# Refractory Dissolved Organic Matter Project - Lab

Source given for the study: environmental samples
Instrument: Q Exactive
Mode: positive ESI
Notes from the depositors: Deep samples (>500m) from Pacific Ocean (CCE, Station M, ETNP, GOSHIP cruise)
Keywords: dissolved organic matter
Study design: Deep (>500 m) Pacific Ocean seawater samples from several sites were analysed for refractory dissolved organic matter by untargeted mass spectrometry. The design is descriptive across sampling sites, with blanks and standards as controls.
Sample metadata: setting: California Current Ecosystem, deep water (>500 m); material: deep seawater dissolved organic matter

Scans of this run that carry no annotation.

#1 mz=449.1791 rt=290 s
431.1751=100%; 385.1644=62%; 389.1656=58%; 403.1832=54%; 431.1311=49%; 417.1653=45%; 371.1501=43%; 405.1479=43%
325.1423=37%; 343.1530=37%

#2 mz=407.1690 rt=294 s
407.1726=100%; 389.1599=21%; 343.1548=20%; 361.1678=15%; 371.1507=12%; 347.1521=12%; 329.1396=11%; 301.1429=11%
325.1431=9%; 315.1591=9%

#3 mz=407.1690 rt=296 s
407.1721=100%; 389.1605=22%; 343.1558=18%; 361.1655=15%; 329.1406=12%; 371.1521=11%; 347.1543=10%; 301.1454=9%
343.1187=8%; 315.1603=8%

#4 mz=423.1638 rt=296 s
423.1660=100%; 405.1530=13%; 377.1628=12%; 363.1463=11%; 359.1511=11%; 299.1277=10%; 345.1315=8%; 257.1162=8%
331.1556=7%; 387.1391=7%

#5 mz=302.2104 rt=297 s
302.2100=100%; 284.1303=2%; 274.1438=1%; 256.1348=1%; 284.0958=1%; 242.1223=1%; 256.0963=1%; 274.1051=1%
242.0816=1%; 274.2166=1%

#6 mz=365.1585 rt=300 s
347.1520=100%; 301.1445=79%; 319.1562=73%; 329.1395=60%; 259.1317=50%; 287.1288=50%; 305.1410=46%; 273.1476=45%
255.1366=29%; 333.1431=29%

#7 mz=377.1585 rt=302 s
377.1620=100%; 359.1532=18%; 331.1570=13%; 313.1446=10%; 317.1430=9%; 341.1403=8%; 271.1310=7%; 299.1287=7%
345.1425=6%; 285.1465=5%

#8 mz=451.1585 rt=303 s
451.1529=100%; 433.1547=8%; 433.1989=8%; 387.1393=6%; 407.1660=5%; 405.2002=5%; 419.1295=5%; 327.1245=5%
373.1686=5%; 313.1447=5%

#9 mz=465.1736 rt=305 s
465.1766=100%; 447.1642=12%; 433.1508=7%; 387.1437=6%; 447.2245=5%; 403.1712=5%; 421.1866=5%; 401.1631=4%
405.1615=4%; 283.1304=4%

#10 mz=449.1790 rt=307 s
431.1699=100%; 403.1801=79%; 385.1643=65%; 371.1487=59%; 311.1274=51%; 325.1445=50%; 389.1613=50%; 353.1399=48%
343.1565=44%; 405.1454=44%

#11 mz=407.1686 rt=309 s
407.1709=100%; 389.1566=18%; 343.1537=17%; 361.1661=16%; 329.1378=14%; 347.1502=12%; 301.1422=11%; 325.1421=11%
371.1495=10%; 287.1263=9%

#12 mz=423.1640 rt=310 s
423.1654=100%; 405.1504=17%; 359.1489=15%; 377.1599=13%; 363.1491=11%; 345.1329=10%; 299.1270=9%; 387.1389=8%
313.1433=8%; 341.1367=8%

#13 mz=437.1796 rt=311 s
419.1741=100%; 373.1650=84%; 341.1375=70%; 359.1491=68%; 401.1571=67%; 391.1805=63%; 355.1534=59%; 377.1656=57%
299.1269=51%; 405.1616=48%

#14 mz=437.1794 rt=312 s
419.1717=100%; 373.1650=80%; 359.1502=68%; 391.1807=58%; 355.1534=58%; 341.1373=56%; 313.1432=52%; 401.1537=50%
299.1253=47%; 331.1536=46%

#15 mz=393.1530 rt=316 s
393.1497=100%; 375.1395=21%; 347.1507=17%; 329.1391=13%; 375.1816=13%; 333.1352=12%; 287.1280=12%; 315.1237=12%
329.1753=9%; 357.1684=9%

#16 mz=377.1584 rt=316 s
377.1600=100%; 359.1504=18%; 331.1548=15%; 313.1439=11%; 317.1395=11%; 285.1465=9%; 299.1276=8%; 271.1311=8%
341.1389=7%; 257.1160=6%

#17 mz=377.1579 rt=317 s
377.1606=100%; 359.1517=18%; 331.1551=17%; 313.1440=13%; 299.1281=10%; 317.1398=9%; 285.1484=9%; 271.1321=8%
341.1393=7%; 359.1890=5%

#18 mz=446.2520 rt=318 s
446.2519=100%; 428.1654=4%; 400.1757=3%; 382.1668=2%; 428.2544=2%; 414.1555=2%; 428.2095=2%; 386.1590=2%
372.1455=2%; 410.1629=2%

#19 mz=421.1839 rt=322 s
403.1773=100%; 357.1693=68%; 375.1815=63%; 385.1632=62%; 339.1578=58%; 343.1537=54%; 403.1277=53%; 361.1642=52%
361.1290=47%; 315.1581=47%

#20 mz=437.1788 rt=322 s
419.1696=100%; 373.1657=79%; 377.1611=70%; 359.1501=69%; 391.1774=67%; 341.1393=66%; 331.1551=60%; 355.1539=55%
313.1440=54%; 401.1555=48%

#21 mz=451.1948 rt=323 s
451.1985=100%; 433.1917=22%; 387.1813=18%; 433.1489=17%; 373.1617=15%; 345.1352=15%; 345.1660=14%; 327.1591=14%
373.1254=13%; 415.1781=13%

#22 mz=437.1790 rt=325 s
437.1855=100%; 419.1685=19%; 373.1656=14%; 391.1783=14%; 341.1380=13%; 355.1540=12%; 401.1570=12%; 359.1515=12%
377.1606=12%; 313.1438=11%

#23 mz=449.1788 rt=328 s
449.1837=100%; 431.1672=13%; 385.1653=11%; 403.1766=10%; 343.1537=8%; 371.1494=8%; 389.1614=7%; 325.1441=7%
357.1701=7%; 367.1538=7%

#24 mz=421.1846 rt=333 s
403.1761=100%; 357.1704=80%; 375.1812=58%; 385.1656=52%; 403.1282=49%; 315.1587=48%; 343.1545=47%; 297.1482=46%
311.1637=44%; 361.1683=43%

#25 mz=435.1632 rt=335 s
435.1597=100%; 417.1987=10%; 417.1566=9%; 389.1565=9%; 371.1854=8%; 357.1668=8%; 399.1810=7%; 375.1474=7%
329.1394=7%; 311.1288=7%

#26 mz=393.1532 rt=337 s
393.1548=100%; 375.1792=16%; 347.1511=15%; 375.1396=15%; 287.1282=12%; 329.1688=12%; 315.1237=12%; 329.1426=11%
333.1350=10%; 301.1442=8%

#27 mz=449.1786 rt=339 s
449.1826=100%; 431.1642=12%; 371.1493=8%; 325.1418=8%; 403.1740=8%; 343.1533=7%; 385.1638=7%; 389.1579=6%
431.2090=6%; 367.1529=6%

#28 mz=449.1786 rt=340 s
449.1812=100%; 431.1642=11%; 403.1738=8%; 371.1478=7%; 325.1418=7%; 417.1535=7%; 353.1364=6%; 389.1569=6%
343.1531=6%; 385.1602=6%

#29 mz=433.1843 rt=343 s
415.1756=100%; 387.1829=81%; 369.1703=74%; 355.1548=53%; 373.1653=52%; 397.1607=50%; 309.1489=50%; 327.1595=49%
341.1679=46%; 313.1439=45%

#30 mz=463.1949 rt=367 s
445.1823=100%; 431.1725=62%; 339.1584=59%; 403.1779=58%; 357.1688=57%; 367.1542=56%; 399.1794=56%; 385.1616=54%
311.1628=50%; 381.1672=48%

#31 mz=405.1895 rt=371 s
405.1942=100%; 387.1797=25%; 341.1769=19%; 359.1877=18%; 369.1718=16%; 327.1610=16%; 345.1694=15%; 387.1401=13%
359.1497=11%; 361.1646=11%

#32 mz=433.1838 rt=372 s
433.1864=100%; 415.1709=11%; 355.1562=9%; 387.1772=9%; 373.1666=8%; 327.1603=7%; 401.1591=7%; 341.1766=7%
415.2210=7%; 369.1683=7%

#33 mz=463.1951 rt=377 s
463.2008=100%; 445.1799=10%; 403.1746=8%; 385.1622=8%; 399.1791=7%; 339.1575=7%; 357.1692=7%; 325.1421=6%
445.2353=6%; 367.1539=6%

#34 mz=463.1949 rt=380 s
463.2007=100%; 445.1803=11%; 339.1606=7%; 385.1611=7%; 399.1764=6%; 403.1720=6%; 357.1712=6%; 445.2402=5%
427.2159=5%; 431.1670=5%

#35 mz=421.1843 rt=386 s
421.1878=100%; 403.1729=14%; 343.1548=14%; 315.1591=10%; 389.1599=10%; 357.1704=10%; 375.1790=9%; 385.1598=8%
297.1484=8%; 361.1655=8%

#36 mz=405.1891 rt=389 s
405.1924=100%; 387.1825=17%; 359.1872=14%; 341.1758=13%; 327.1602=12%; 345.1710=12%; 369.1711=9%; 359.1492=7%
299.1625=7%; 281.1540=7%

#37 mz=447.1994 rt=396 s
429.1865=100%; 401.1966=84%; 369.1696=65%; 383.1822=62%; 403.1696=62%; 387.1785=59%; 411.1775=54%; 341.1740=52%
355.1908=49%; 341.1378=48%

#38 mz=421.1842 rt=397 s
421.1866=100%; 403.1705=12%; 357.1697=10%; 361.1651=9%; 389.1562=9%; 343.1545=9%; 385.1636=8%; 375.1806=7%
315.1592=7%; 325.1429=7%

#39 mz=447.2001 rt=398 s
447.2066=100%; 429.1907=11%; 383.1866=10%; 401.1954=9%; 341.1754=9%; 411.1748=8%; 369.1714=7%; 355.1922=7%
387.1819=6%; 403.1694=6%

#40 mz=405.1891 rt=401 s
405.1924=100%; 387.1827=21%; 359.1873=17%; 341.1761=15%; 345.1711=15%; 327.1602=15%; 373.1661=10%; 369.1715=10%
299.1624=9%; 285.1493=7%

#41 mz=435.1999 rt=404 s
357.1710=100%; 417.1900=100%; 371.1850=78%; 375.1830=77%; 357.1324=71%; 329.1749=69%; 389.1969=65%; 399.1792=64%
297.1476=63%; 311.1637=59%

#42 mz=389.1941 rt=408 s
389.1907=100%; 371.1844=24%; 325.1780=18%; 343.1891=17%; 371.1462=13%; 343.1524=13%; 329.1419=12%; 311.1625=11%
353.1738=11%; 329.1681=11%

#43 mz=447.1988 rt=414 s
447.2046=100%; 429.1883=10%; 369.1695=8%; 383.1833=7%; 429.2336=7%; 327.1575=7%; 387.1761=7%; 401.1949=7%
355.1888=6%; 415.1281=6%

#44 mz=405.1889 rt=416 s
405.1913=100%; 387.1785=19%; 359.1843=14%; 327.1567=13%; 341.1734=12%; 345.1685=12%; 373.1643=10%; 369.1679=9%
299.1625=9%; 313.1747=7%

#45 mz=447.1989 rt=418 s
447.2037=100%; 429.1866=12%; 401.1940=9%; 383.1852=7%; 387.1782=7%; 369.1719=7%; 355.1911=6%; 429.2396=6%
415.1738=6%; 309.1497=5%

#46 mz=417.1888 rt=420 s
417.1918=100%; 399.1823=11%; 353.1760=10%; 371.1870=10%; 357.1716=8%; 339.1609=7%; 311.1651=5%; 371.2234=5%
325.1444=4%; 381.1703=4%

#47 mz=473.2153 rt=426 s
455.2015=100%; 413.1942=69%; 367.1912=56%; 395.1821=52%; 427.2130=51%; 409.2000=47%; 353.1765=47%; 409.2395=46%
437.1957=45%; 455.2489=45%

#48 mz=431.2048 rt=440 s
431.2110=100%; 413.1927=14%; 385.1991=13%; 371.1834=11%; 367.1889=11%; 353.1725=10%; 395.1813=9%; 339.1940=9%
387.1767=8%; 325.1787=8%

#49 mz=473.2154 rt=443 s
473.2190=100%; 455.2001=13%; 427.2063=7%; 441.1932=6%; 455.2474=6%; 413.1972=6%; 367.1912=6%; 161.0954=5%
409.2399=5%; 173.0960=4%

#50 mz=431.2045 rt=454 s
431.2084=100%; 353.1743=11%; 385.1995=11%; 413.1949=9%; 371.1849=9%; 399.1368=8%; 325.1795=7%; 367.2226=7%
385.2383=7%; 367.1967=6%

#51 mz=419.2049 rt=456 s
419.2096=100%; 401.1949=15%; 373.2016=10%; 387.1777=9%; 341.1749=9%; 323.1647=9%; 375.1751=8%; 313.1781=8%
359.1561=8%; 359.1866=8%

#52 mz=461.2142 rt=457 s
443.2020=100%; 383.1845=70%; 401.1929=69%; 417.2276=59%; 341.1730=57%; 355.1901=57%; 429.1894=57%; 229.1203=53%
121.0999=52%; 397.2012=52%

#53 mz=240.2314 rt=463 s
240.2311=100%; 183.1734=1%; 130.1583=1%

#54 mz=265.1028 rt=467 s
100.0750=100%; 265.1014=27%; 72.0439=8%

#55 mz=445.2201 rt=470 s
427.2090=100%; 399.2154=94%; 413.1519=73%; 367.1903=61%; 413.1974=57%; 401.1959=56%; 381.2064=54%; 427.2498=53%
385.2029=51%; 325.1805=51%

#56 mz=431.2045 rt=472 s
431.2072=100%; 413.1905=10%; 413.2352=8%; 325.1807=8%; 385.1991=8%; 353.1743=7%; 399.1787=7%; 339.1946=7%
367.1907=7%; 367.2209=6%

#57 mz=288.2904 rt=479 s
288.2882=100%; 224.1270=3%; 114.0906=3%; 256.1526=2%; 279.0222=1%; 270.2765=1%; 206.1151=1%; 270.1545=1%
106.0848=1%; 263.9987=1%

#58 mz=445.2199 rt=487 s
427.2076=100%; 385.1998=80%; 367.1860=77%; 399.2115=75%; 409.2020=59%; 339.1950=57%; 381.2068=52%; 401.1942=52%
371.1856=52%; 413.1949=49%

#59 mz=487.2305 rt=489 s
487.2364=100%; 469.2119=9%; 469.2624=8%; 455.2020=8%; 423.2528=7%; 451.2092=5%; 121.0997=5%; 109.0632=5%
109.0998=5%; 367.1893=5%

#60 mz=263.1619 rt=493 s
263.1607=100%; 203.1057=1%; 207.1006=1%; 245.1515=1%; 217.1213=1%; 235.1474=1%; 203.1421=1%; 221.1312=1%
217.1580=1%; 248.1182=1%

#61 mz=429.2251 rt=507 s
411.2133=100%; 383.2206=90%; 365.2079=80%; 369.2040=75%; 323.1990=67%; 385.1964=62%; 397.1615=62%; 411.2521=59%
309.1822=53%; 393.2032=53%

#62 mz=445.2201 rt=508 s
445.2247=100%; 427.2503=10%; 427.2094=8%; 385.2014=7%; 432.0030=7%; 254.2472=7%; 409.1978=6%; 311.1631=6%
367.1899=6%; 339.1956=6%

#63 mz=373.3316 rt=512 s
270.2688=100%; 269.2657=46%; 268.2629=22%; 355.1886=6%; 254.2467=6%; 327.1944=5%; 341.1733=3%; 313.1795=3%
295.1679=2%; 327.1581=2%

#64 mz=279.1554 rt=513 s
279.1557=100%; 251.0458=21%; 261.1841=3%; 251.1419=1%; 219.1352=1%; 149.0229=1%; 237.1273=1%; 243.1731=1%

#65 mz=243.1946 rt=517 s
197.1318=100%; 225.1260=75%; 215.1418=67%; 183.1158=58%; 215.1047=56%; 201.0895=54%; 201.1267=52%; 187.1108=45%
225.1625=45%; 215.1773=30%

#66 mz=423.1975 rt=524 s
423.1969=100%; 423.2692=14%

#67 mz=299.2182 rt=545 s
299.2180=100%; 298.3454=43%; 299.3484=18%; 299.1671=4%; 299.0808=3%; 298.0742=1%

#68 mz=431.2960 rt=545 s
431.2949=100%; 395.1813=2%; 298.2729=2%; 399.1756=1%; 395.2235=1%; 353.2106=1%; 133.1003=1%; 413.2321=1%
159.1162=1%; 399.2199=1%

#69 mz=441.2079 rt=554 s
441.2105=100%; 381.1839=76%; 369.1503=9%; 297.1299=9%; 309.1280=7%; 380.1737=6%; 379.1703=4%; 371.1554=4%
325.1213=3%; 431.9969=3%

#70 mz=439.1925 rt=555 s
379.1708=100%; 369.1498=12%; 295.1134=11%; 309.1288=10%; 323.1085=5%; 421.2386=4%; 147.1159=3%; 407.1866=3%
395.2198=3%; 393.2411=3%

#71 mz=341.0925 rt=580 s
341.0919=100%; 247.0506=4%; 295.2028=2%; 323.1999=2%; 281.1505=2%; 167.0838=2%; 109.0996=2%; 281.1875=2%
187.0560=2%; 253.1209=1%

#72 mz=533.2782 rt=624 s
533.2780=100%; 532.3909=30%; 533.3847=5%; 533.2063=3%

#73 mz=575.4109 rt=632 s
575.4099=100%; 574.3981=10%

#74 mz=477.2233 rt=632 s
477.2193=100%; 279.0616=76%; 389.1730=20%; 111.1155=12%; 379.2419=8%; 69.0691=7%; 459.3388=7%; 177.1790=6%
197.8297=5%; 163.0735=5%

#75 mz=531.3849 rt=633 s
531.3841=100%; 530.3726=17%

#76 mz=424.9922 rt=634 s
424.9913=100%; 365.1915=19%; 281.1353=5%; 287.0054=2%; 309.1315=2%; 289.0033=1%; 383.2047=1%; 247.1469=1%
326.0659=1%; 327.1419=1%

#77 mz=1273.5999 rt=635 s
581.2391=100%; 525.1769=47%; 393.0841=22%; 337.0220=16%; 637.3008=10%; 469.1147=7%; 239.0454=3%; 147.1153=3%

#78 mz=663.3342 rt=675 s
663.3324=100%; 495.2629=10%; 543.3845=3%; 551.3239=3%; 377.0317=2%; 439.1996=2%; 544.3935=1%; 607.1129=1%
551.0466=1%

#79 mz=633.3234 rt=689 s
633.3226=100%; 513.3736=3%; 514.3766=1%

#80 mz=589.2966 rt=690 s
589.2966=100%; 469.3479=3%; 509.3402=1%; 470.3511=1%

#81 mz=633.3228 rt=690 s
633.3224=100%; 513.3736=4%; 514.3768=1%; 553.3662=1%

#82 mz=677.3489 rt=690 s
677.3483=100%; 557.3995=3%; 558.4032=1%

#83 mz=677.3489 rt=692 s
677.3485=100%; 557.3997=3%; 558.4037=1%

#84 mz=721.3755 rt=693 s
721.3744=100%; 601.4247=3%; 602.4272=1%; 371.1614=1%; 373.1602=1%; 372.1635=1%

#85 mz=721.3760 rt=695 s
721.3753=100%; 371.1611=2%; 601.4269=2%; 373.1599=2%; 372.1645=2%; 602.4316=1%

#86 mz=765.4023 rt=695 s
765.4003=100%; 645.4496=2%; 646.4588=1%

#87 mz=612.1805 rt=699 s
357.0658=100%; 355.0679=56%; 239.0936=53%; 299.0599=39%; 356.0685=34%; 301.0572=32%; 91.0566=31%; 167.0545=28%
114.0726=22%; 241.0905=22%

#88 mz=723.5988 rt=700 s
723.5967=100%; 373.1634=1%

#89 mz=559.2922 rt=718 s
559.2916=100%; 559.5120=15%

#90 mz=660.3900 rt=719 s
124.0862=100%; 537.3099=19%; 467.2319=17%; 397.1534=7%; 123.0903=2%

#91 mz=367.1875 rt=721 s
142.9378=100%; 367.1884=95%; 183.9643=7%; 160.9483=7%; 199.1297=3%

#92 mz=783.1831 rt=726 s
783.1818=100%; 180.9350=1%; 732.1060=1%; 329.8828=1%; 319.8626=1%; 196.1427=1%; 401.6509=1%; 644.8531=1%
74.9217=1%; 447.8204=1%

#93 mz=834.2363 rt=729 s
299.0602=100%; 239.0937=91%; 355.0680=71%; 167.0545=56%; 357.0662=54%; 301.0577=42%; 359.0265=41%; 356.0685=37%
300.0606=35%; 225.0415=29%

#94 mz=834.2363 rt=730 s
299.0602=100%; 239.0937=86%; 355.0681=84%; 357.0663=58%; 167.0546=55%; 359.0264=44%; 301.0578=44%; 356.0690=41%
300.0608=36%; 361.0249=28%

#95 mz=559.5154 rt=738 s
559.5140=100%; 385.1774=2%

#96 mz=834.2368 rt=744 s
299.0605=100%; 239.0939=86%; 355.0684=75%; 167.0547=66%; 357.0663=56%; 301.0580=46%; 359.0273=45%; 356.0691=39%
300.0612=36%; 225.0419=32%

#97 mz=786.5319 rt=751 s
786.5342=100%; 124.0870=11%; 373.7522=9%; 712.8670=6%; 202.8558=6%; 568.3852=6%; 553.6635=6%; 504.5200=6%
567.6479=6%; 55.9323=5%

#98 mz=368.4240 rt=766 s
368.4229=100%; 325.1950=1%; 353.2261=1%

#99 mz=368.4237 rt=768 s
368.4232=100%; 325.1945=1%; 353.2269=1%; 133.1007=1%

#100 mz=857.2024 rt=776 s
857.2020=100%; 855.1981=6%; 176.1892=1%; 134.0160=1%; 187.0498=1%; 185.0958=1%; 76.0094=1%; 77.0400=1%

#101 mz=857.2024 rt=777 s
857.2004=100%; 684.6675=3%; 491.7326=2%; 697.4991=2%; 793.4624=2%; 135.8273=2%; 739.0762=2%; 484.9858=2%
627.1166=2%; 196.1957=2%

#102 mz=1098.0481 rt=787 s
560.5175=100%; 559.5125=51%; 561.5197=44%; 1057.2947=8%; 833.4624=7%; 135.8478=7%; 718.6104=7%; 129.8664=6%
83.9263=6%; 464.5571=6%

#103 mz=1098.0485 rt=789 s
560.5151=100%; 561.5213=60%; 559.5141=48%; 97.9583=10%; 435.3795=9%; 582.7745=8%; 189.1485=8%; 564.8410=7%
1068.9032=7%; 50.9272=7%

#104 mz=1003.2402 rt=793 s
68.0987=100%; 180.2006=96%; 141.1512=95%; 706.6140=91%; 916.4548=87%; 406.3132=85%; 458.1258=85%; 476.5246=85%
455.7442=83%; 777.5268=81%

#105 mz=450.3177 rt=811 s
450.3179=100%; 360.3223=98%; 358.3068=20%; 404.3120=9%

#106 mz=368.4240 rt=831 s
368.4233=100%; 368.2476=13%; 368.3326=11%

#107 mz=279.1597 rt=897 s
149.0227=100%; 279.1582=52%; 219.0999=35%; 219.1372=22%; 261.1086=20%; 233.1156=15%; 179.8732=14%; 116.9647=14%
257.7115=13%; 97.0549=13%
